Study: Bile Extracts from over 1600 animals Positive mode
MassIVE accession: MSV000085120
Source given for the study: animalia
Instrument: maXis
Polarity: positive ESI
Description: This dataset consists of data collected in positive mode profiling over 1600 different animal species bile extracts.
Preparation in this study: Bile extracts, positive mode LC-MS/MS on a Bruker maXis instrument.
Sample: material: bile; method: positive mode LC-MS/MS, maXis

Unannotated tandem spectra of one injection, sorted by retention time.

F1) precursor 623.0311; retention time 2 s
peaks = [(540.005, 100), (623.031, 97), (477.991, 36), (558.017, 30), (393.970, 23), (475.993, 22), (455.986, 20), (415.972, 15), (413.978, 13), (541.008, 12), (331.952, 10), (351.959, 9), (289.945, 7), (353.957, 7)]

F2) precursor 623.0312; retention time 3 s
peaks = [(540.004, 100), (623.032, 98), (477.989, 34), (558.015, 33), (475.992, 25), (393.970, 23), (455.989, 22), (415.974, 15), (413.978, 14), (331.952, 12), (351.958, 10), (541.009, 10), (289.943, 7), (457.982, 6)]

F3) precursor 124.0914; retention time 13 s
peaks = [(95.066, 100), (124.092, 30), (96.068, 12), (109.080, 3)]

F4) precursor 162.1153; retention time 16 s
peaks = [(102.097, 100), (162.115, 71), (103.044, 66), (103.017, 4), (104.033, 4), (160.069, 4), (98.045, 4), (103.098, 4), (120.085, 3)]

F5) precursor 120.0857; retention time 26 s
peaks = [(103.061, 100), (104.061, 13), (120.085, 12), (118.073, 10), (102.049, 6), (105.072, 3), (102.033, 3), (103.020, 3)]

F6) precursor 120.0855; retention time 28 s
peaks = [(103.059, 100), (120.086, 18), (118.074, 14), (104.065, 13), (102.049, 7), (103.028, 6), (102.026, 5), (117.060, 5), (103.097, 4)]

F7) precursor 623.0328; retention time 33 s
peaks = [(623.033, 100), (540.005, 94), (477.991, 43), (558.019, 32), (393.973, 27), (455.988, 25), (475.997, 21), (413.975, 17), (415.972, 15), (331.953, 13), (541.013, 11), (351.960, 10), (289.942, 8), (539.901, 8)]

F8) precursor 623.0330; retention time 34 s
peaks = [(540.006, 100), (623.030, 94), (477.987, 46), (558.018, 35), (393.970, 28), (475.988, 25), (455.990, 22), (413.973, 17), (415.968, 14), (331.958, 14), (351.963, 12), (541.007, 11), (289.946, 8), (290.927, 8)]

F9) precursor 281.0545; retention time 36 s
peaks = [(152.062, 100), (150.083, 81), (136.065, 24), (234.108, 13), (151.085, 12), (192.085, 10), (135.033, 9), (156.080, 9), (110.034, 8), (137.050, 8), (150.049, 8), (149.028, 7), (221.014, 7), (199.983, 7)]

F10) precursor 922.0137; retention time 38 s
peaks = [(922.018, 100), (175.120, 11), (677.984, 5), (290.090, 5), (375.110, 4), (321.906, 4), (405.986, 4), (189.088, 4), (306.076, 4), (180.093, 4), (166.069, 4), (421.020, 3), (174.901, 3), (180.915, 3)]

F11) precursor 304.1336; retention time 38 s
peaks = [(200.088, 100), (185.065, 19), (142.023, 18), (201.098, 15), (141.019, 12), (95.069, 10), (188.065, 9), (202.093, 9), (136.053, 8), (141.000, 8), (177.012, 7), (198.117, 7), (185.008, 7), (154.135, 7)]

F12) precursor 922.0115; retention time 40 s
peaks = [(922.002, 100), (265.073, 6), (307.086, 5), (203.969, 4), (414.020, 4), (307.032, 4), (484.184, 4), (366.890, 4)]
